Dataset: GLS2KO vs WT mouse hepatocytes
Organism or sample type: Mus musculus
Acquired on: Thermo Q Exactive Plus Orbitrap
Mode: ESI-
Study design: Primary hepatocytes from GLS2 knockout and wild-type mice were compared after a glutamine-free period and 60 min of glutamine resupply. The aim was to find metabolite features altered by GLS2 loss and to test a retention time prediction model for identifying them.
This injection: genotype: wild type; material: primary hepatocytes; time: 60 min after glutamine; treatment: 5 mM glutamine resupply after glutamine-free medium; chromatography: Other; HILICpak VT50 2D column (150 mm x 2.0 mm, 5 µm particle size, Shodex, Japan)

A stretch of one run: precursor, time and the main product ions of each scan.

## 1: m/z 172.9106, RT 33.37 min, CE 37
Vs, > 50 %	75.009 / 154.948
W, ≤ 5 %	148.900

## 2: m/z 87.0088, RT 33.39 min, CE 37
Vs, > 50 %	74.345 / 64.590

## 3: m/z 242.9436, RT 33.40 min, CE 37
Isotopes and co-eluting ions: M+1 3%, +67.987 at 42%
Vs, > 50 %	174.956 / 146.961
S, 20–50 %	118.966
W, ≤ 5 %	112.898

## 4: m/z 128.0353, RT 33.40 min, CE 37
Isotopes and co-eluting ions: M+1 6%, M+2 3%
Vs, > 50 %	128.036
M, 5–20 %	66.047 / 52.297 / 126.169

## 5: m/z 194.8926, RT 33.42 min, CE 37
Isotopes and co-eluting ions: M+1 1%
Vs, > 50 %	126.905
W, ≤ 5 %	194.892

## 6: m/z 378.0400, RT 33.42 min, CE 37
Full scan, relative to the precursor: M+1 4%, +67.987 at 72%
Vs, > 50 %	112.985 / 170.043 / 83.959 / 57.021

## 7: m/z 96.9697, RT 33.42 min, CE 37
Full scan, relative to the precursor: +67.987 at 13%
Vs, > 50 %	78.959
M, 5–20 %	60.532 / 52.370

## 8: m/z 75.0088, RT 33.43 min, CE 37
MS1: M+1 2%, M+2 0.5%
Vs, > 50 %	75.009
M, 5–20 %	72.993

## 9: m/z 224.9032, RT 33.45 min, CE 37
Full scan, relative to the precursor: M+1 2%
Vs, > 50 %	126.905
W, ≤ 5 %	224.903

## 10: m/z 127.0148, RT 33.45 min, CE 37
Vs, > 50 %	126.905

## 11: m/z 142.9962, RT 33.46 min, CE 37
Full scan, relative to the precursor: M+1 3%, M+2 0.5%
Vs, > 50 %	75.009
M, 5–20 %	72.410 / 122.140 / 135.862
W, ≤ 5 %	94.274 / 113.677 / 71.509 / 67.421

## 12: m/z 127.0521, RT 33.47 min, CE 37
Vs, > 50 %	126.905
W, ≤ 5 %	127.049

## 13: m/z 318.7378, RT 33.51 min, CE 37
Vs, > 50 %	318.738
S, 20–50 %	126.905
M, 5–20 %	71.022

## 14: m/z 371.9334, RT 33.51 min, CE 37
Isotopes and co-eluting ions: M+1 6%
Vs, > 50 %	126.905
W, ≤ 5 %	97.839 / 314.532 / 177.445 / 70.795 / 68.555 / 140.113

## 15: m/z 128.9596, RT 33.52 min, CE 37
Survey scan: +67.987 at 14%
Vs, > 50 %	62.935 / 61.089 / 67.326 / 71.494

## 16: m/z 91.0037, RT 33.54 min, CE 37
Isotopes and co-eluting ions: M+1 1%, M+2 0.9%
Vs, > 50 %	72.410 / 52.894 / 82.013

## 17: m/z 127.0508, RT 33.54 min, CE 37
Vs, > 50 %	126.905

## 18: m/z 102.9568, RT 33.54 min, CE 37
Vs, > 50 %	59.014 / 84.095 / 50.264 / 80.797 / 60.541

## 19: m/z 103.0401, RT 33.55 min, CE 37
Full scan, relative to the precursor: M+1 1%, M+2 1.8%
Vs, > 50 %	59.014 / 72.609 / 103.041
S, 20–50 %	64.092 / 88.160

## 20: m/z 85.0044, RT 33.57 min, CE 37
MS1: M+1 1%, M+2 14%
Vs, > 50 %	85.004
M, 5–20 %	72.986 / 58.453 / 50.804

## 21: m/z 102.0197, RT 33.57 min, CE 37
Vs, > 50 %	71.205
M, 5–20 %	53.859 / 71.202 / 72.800 / 79.906 / 53.193 / 53.843 / 78.912

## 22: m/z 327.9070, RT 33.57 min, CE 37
Vs, > 50 %	126.905
M, 5–20 %	93.296 / 201.370 / 54.960 / 71.071

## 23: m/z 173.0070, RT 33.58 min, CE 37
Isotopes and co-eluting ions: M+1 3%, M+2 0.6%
Vs, > 50 %	75.009
S, 20–50 %	154.948
W, ≤ 5 %	72.522

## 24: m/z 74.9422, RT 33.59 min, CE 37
Vs, > 50 %	72.993

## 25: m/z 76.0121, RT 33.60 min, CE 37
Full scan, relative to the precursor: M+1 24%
Vs, > 50 %	76.012
S, 20–50 %	72.031

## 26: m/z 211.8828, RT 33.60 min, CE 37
Vs, > 50 %	126.905
M, 5–20 %	90.041 / 176.758 / 63.993 / 158.361

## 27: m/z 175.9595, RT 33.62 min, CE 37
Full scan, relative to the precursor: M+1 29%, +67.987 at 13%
Vs, > 50 %	147.965
S, 20–50 %	146.962 / 93.137 / 91.821 / 72.832

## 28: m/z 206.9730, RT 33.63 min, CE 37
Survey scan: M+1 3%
Vs, > 50 %	162.984
S, 20–50 %	206.974 / 53.928 / 167.042 / 157.995 / 133.013

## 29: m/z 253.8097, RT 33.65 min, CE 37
Vs, > 50 %	126.905 / 253.810
M, 5–20 %	72.574 / 97.309 / 101.427 / 64.384 / 63.233 / 62.987 / 99.340

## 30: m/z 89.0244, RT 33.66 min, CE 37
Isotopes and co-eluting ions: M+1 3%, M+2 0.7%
Vs, > 50 %	89.024
S, 20–50 %	71.290
M, 5–20 %	78.649 / 51.931
